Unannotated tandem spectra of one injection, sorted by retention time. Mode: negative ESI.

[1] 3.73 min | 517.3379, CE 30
237.240 8
61.988 9
59.014 100
57.035 8

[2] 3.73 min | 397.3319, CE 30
397.329 100
339.291 17
300.194 10
238.855 11
141.116 11
59.014 21

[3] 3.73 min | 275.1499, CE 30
275.152 96
181.855 36
143.072 41
113.062 37
59.014 100

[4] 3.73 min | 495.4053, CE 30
495.404 100
279.262 12
61.988 17
59.014 31
55.892 13

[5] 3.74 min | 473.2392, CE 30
214.248 23
87.009 28
74.023 24
59.014 100

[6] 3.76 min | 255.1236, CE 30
255.233 100
255.199 6
255.163 1

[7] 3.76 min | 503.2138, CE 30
503.214 100
427.080 6
316.693 5
287.969 4
97.079 4
59.014 8
55.913 5

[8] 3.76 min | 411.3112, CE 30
393.337 100
230.878 31
195.188 35
160.083 33
59.014 46

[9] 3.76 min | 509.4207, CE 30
509.422 81
494.143 20
493.139 100
429.774 11
425.078 37
293.070 16
286.973 10
222.824 9

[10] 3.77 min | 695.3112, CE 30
695.312 100
653.303 3
427.187 1
78.959 1

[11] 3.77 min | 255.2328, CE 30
255.233 100
255.199 5
255.161 1
255.124 1

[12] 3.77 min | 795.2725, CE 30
281.250 44
185.082 20
158.976 63
153.057 25
121.873 16
109.066 20
100.934 100
98.026 16

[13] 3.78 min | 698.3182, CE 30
698.311 100
346.171 18
292.939 17
195.257 17
93.358 16
77.388 19

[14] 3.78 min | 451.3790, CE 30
451.383 100
407.350 14
121.030 11
61.988 16
59.014 13

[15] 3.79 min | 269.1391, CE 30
269.141 100
224.871 60
107.103 61
75.084 65
59.990 64

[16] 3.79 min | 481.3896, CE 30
360.832 100
73.030 94
65.945 80

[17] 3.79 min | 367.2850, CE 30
367.281 100
107.163 25
65.785 23

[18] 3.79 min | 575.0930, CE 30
442.010 9
354.042 12
353.037 65
329.180 8
295.266 20
285.973 11
284.974 100
283.267 13
191.813 8
171.104 9

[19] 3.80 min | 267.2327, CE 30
267.233 100
110.937 5

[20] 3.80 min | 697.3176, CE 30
359.835 95
156.765 100
132.217 89

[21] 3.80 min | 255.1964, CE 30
255.233 100
255.199 5
255.161 1

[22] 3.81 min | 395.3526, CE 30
395.356 100
369.283 14
59.014 12

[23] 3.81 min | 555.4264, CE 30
537.458 67
436.185 67
258.959 57
245.292 69
159.067 56
79.982 69
59.014 100

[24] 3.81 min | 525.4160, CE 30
525.419 100
293.550 15
143.446 16
90.737 14
82.240 15
59.014 26

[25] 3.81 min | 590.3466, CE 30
590.349 29
405.241 9
269.248 100
152.995 11
141.056 21

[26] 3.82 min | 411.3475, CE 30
411.351 100
393.338 10
313.808 4
59.014 8

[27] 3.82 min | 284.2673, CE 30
284.268 100
95.976 7
77.919 8
59.014 18

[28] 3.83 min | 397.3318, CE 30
397.327 100
379.326 20
103.253 18
70.180 16
61.989 17
58.103 18
53.217 17

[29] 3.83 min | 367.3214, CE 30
328.128 83
97.994 86
70.896 100

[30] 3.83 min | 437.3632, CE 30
437.369 100
426.041 15
168.152 13
61.988 15
59.014 21
56.914 14

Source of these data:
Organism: Caenorhabditis elegans
MS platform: Thermo Orbitrap ID-X Tribrid
Method: negative mode lipidomics, C18
Medium: NGM plates with OP50, 51 mM NaCl
Time: day 1 adult
Material: whole worms (day 1 adults)
Genotype: osm-8(dr170) mutant
This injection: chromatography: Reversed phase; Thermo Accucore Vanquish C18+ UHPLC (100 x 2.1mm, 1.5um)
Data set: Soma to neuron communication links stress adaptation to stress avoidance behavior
